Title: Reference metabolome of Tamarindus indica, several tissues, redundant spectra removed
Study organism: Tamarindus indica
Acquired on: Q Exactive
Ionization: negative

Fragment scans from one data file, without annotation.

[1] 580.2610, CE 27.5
strong (>30%): 61.988

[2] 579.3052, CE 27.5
strong (>30%): 61.988
weak (<5%): 277.217 502.294 78.959

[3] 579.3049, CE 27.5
strong (>30%): 61.988
weak (<5%): 277.217

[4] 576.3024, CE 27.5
strong (>30%): 61.988
weak (<5%): 80.965

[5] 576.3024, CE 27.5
strong (>30%): 61.988
weak (<5%): 80.965 94.981

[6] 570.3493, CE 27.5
strong (>30%): 61.988

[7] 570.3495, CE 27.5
strong (>30%): 61.988

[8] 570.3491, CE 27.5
strong (>30%): 61.988

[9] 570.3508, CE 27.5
strong (>30%): 61.988
weak (<5%): 63.993

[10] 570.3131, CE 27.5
strong (>30%): 61.988
weak (<5%): 59.014 349.204

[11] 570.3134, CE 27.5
strong (>30%): 61.988
weak (<5%): 116.929 117.929 59.014

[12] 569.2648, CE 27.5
strong (>30%): 116.929
medium (5-30%): 99.926
weak (<5%): 117.020 117.929 73.029

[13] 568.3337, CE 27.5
strong (>30%): 61.988
weak (<5%): 69.263

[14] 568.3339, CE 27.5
strong (>30%): 61.988
weak (<5%): 69.171

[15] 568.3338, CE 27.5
strong (>30%): 61.988
weak (<5%): 59.014

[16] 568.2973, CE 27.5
strong (>30%): 61.988

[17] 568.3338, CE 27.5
strong (>30%): 61.988
weak (<5%): 69.700

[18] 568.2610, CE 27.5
strong (>30%): 61.988
weak (<5%): 417.062

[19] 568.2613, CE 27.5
strong (>30%): 61.988
weak (<5%): 59.014

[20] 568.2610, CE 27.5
strong (>30%): 61.988
medium (5-30%): 191.035
weak (<5%): 316.090 192.038 298.080 448.134 116.929 59.014 315.087 297.076 71.014 125.025 89.025 117.929 149.025 69.977

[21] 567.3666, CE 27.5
strong (>30%): 61.988 540.225 107.103 115.939

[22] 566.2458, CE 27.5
strong (>30%): 61.988
weak (<5%): 59.014

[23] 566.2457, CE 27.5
strong (>30%): 61.988
weak (<5%): 59.014

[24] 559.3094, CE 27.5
strong (>30%): 559.309 116.929 99.926
medium (5-30%): 115.921
weak (<5%): 117.929 526.275 390.150 459.221 541.300 169.931 96.960 100.926 61.988 391.157 100.933 444.198 171.947 546.243

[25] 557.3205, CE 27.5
strong (>30%): 61.988
weak (<5%): 255.233 480.308

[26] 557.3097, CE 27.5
strong (>30%): 359.280
medium (5-30%): 61.988 557.310 59.014 360.284
weak (<5%): 71.014 87.009 313.237 83.014 101.025 57.034 137.023 109.030 123.045 494.205 194.981 197.118

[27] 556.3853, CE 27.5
strong (>30%): 61.988

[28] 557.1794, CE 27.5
strong (>30%): 61.988 329.140 59.014 229.203 101.024 308.338 341.138 497.481
medium (5-30%): 77.882

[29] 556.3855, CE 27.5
strong (>30%): 61.988

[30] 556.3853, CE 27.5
strong (>30%): 61.988
weak (<5%): 70.533
